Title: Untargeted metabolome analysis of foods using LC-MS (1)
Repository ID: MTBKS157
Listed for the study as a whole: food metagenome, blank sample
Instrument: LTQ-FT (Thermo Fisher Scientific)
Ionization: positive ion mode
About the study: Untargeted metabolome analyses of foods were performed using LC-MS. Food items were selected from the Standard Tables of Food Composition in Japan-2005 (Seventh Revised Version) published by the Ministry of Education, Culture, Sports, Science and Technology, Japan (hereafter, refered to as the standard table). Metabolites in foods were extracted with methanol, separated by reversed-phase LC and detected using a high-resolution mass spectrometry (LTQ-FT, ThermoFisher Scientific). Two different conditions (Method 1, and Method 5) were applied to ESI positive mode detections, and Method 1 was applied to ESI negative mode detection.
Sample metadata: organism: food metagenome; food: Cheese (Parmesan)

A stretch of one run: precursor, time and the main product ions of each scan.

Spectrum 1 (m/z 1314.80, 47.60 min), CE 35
<x>1034.4290 1083.4768 1094.7162 1106.3313 1106.9609 1151.6727 1188.2913 1188.9586 1218.0908 1237.8290 1240.1903 1240.8065 1243.2991 1256.6849 1260.4155 1263.5654 1265.0449 1276.4546 1279.8525 1285.8668 1288.6489 1289.5918 1290.5011 1295.1669 1295.8716 1296.9264 1298.5018 1301.5802</x>
<i>5 15 5 15 10 8 6 9 12 4 9 8 9 6 4 9 5 4 4 9 41 5 5 7 100 10 5 7</i>

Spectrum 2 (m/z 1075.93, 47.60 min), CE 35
<x>386.4498 488.3475 498.5338 599.1163 625.4098 672.5991 714.9054 811.4855 857.3717 901.9237 988.2139 1008.6394 1011.3214 1025.2296 1032.1064 1037.5481 1038.2351 1052.9431 1054.7070 1057.5494 1058.4823 1059.7292 1064.5591</x>
<i>5 16 4 7 7 7 13 4 8 7 12 36 13 10 40 28 78 5 100 15 8 8 17</i>

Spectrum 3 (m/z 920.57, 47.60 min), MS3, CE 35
<x>326.2192 351.3551 425.3833 445.5349 450.3801 471.3706 473.2942 542.4533 548.3506 570.4567 657.6790 658.5786 672.5419 676.4558 689.3224 699.4685 717.3430 746.1747 756.4725 774.2971 792.3137 823.5613 902.5302</x>
<i>12 6 4 3 17 4 6 6 11 25 5 20 5 100 10 10 54 3 4 23 14 6 41</i>

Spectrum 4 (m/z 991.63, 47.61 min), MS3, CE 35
<x>285.0889 326.0313 425.5573 445.0704 450.4819 453.2027 473.0868 491.1338 492.2301 499.4653 520.1974 543.9418 544.5431 613.2083 620.3759 641.3623 658.1558 676.5084 770.5922 788.4004 817.7478 823.4951 845.2074 863.4508 902.6438 920.7291 955.9099 973.6440</x>
<i>5 10 12 5 11 7 11 4 4 4 6 7 5 7 6 28 5 100 5 21 5 17 10 31 4 7 4 67</i>

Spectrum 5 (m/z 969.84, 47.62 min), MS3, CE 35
<x>918.6056</x>
<i>100</i>

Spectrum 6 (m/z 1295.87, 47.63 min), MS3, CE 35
<x>462.4001 858.6953 1217.8826 1237.8655</x>
<i>8 4 48 100</i>

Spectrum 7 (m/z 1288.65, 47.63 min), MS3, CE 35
<x>921.7668</x>
<i>100</i>

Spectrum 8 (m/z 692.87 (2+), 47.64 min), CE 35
<x>267.1089 295.0696 349.2310 394.1555 437.1892 460.8819 465.1564 676.5970 920.5286 921.5276 991.5715 1034.5436 1090.5947</x>
<i>4 15 3 14 7 4 19 4 100 6 35 3 23</i>

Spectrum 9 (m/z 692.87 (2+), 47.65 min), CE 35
<x>267.1354 295.1286 349.1595 394.1240 420.1862 437.2330 460.8264 465.1835 466.3108 545.8223 676.4622 709.3522 920.5545 921.6828 991.5889 992.5677 1034.5452 1090.6160 1091.6847</x>
<i>5 16 3 22 3 10 6 22 4 3 4 3 100 39 30 12 4 21 10</i>

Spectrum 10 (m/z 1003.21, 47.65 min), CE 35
<x>582.6055 638.5111 672.5436 700.3280 730.9594 742.7797 757.2751 821.6957 853.9955 871.0493 919.2502 924.8596 926.4485 939.8922 943.0516 953.1565 957.5574 961.0364 963.3330 965.8489 970.1444 975.8625 982.0481 983.2327 985.6272 987.0732 988.0283 988.9329</x>
<i>19 15 18 14 17 16 22 80 14 14 15 9 15 12 85 31 21 53 79 19 30 45 52 53 16 24 85 100</i>

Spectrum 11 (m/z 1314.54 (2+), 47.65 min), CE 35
<x>1106.4727 1288.6963 1295.8690 1888.1166 1897.2220 1906.0389 1922.8186 1932.7457 1934.0367 1935.0853 1941.4290 1949.7191 1951.9460 1954.5939 1958.8295 1960.1208 1966.6520 1969.7302 1973.8905 1974.8987 1980.4739 1985.4440 1987.3167 1989.3704 1992.7948 1994.1516 1995.8207 1997.9991</x>
<i>19 17 23 20 14 20 13 26 24 15 16 14 26 12 14 12 17 15 13 15 22 15 15 16 66 100 30 14</i>

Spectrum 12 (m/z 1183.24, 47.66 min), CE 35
<x>605.3003 690.5095 696.4964 752.2766 772.2730 926.4623 932.4592 977.9612 997.8062 1019.6157 1060.5239 1095.1578 1100.0576 1138.5704 1154.4998 1164.7317</x>
<i>15 74 7 16 11 16 8 10 48 19 9 100 17 15 43 24</i>
